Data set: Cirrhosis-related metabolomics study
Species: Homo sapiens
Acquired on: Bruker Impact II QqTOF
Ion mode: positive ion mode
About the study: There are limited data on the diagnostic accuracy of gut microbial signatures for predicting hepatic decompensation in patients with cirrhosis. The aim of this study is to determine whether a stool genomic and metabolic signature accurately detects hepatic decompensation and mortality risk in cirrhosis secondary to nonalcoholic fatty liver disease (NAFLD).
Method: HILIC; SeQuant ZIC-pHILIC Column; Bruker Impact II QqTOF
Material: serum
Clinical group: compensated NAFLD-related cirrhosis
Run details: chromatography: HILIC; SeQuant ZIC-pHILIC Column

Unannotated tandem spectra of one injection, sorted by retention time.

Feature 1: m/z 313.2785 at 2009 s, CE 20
91.0556   999
311.2020   418

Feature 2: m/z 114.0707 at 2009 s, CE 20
70.0656   999

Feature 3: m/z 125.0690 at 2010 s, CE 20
125.0702   999

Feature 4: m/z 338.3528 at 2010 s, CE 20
90.0561   999

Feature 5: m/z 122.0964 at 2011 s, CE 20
122.0966   999

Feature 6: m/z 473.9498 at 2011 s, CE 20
473.9596   999

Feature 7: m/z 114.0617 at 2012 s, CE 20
70.0660   999

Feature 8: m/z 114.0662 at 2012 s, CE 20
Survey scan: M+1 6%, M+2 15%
70.0664   889
114.0673   999

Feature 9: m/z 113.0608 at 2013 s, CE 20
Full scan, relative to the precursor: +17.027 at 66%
70.0661   999

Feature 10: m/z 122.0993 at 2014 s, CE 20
122.0960   999

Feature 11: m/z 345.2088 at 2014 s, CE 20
313.2787   999

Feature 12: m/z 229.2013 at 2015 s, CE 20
67.0551   484
69.0705   736
81.0723   534
83.0864   469
95.0865   999
109.1018   459
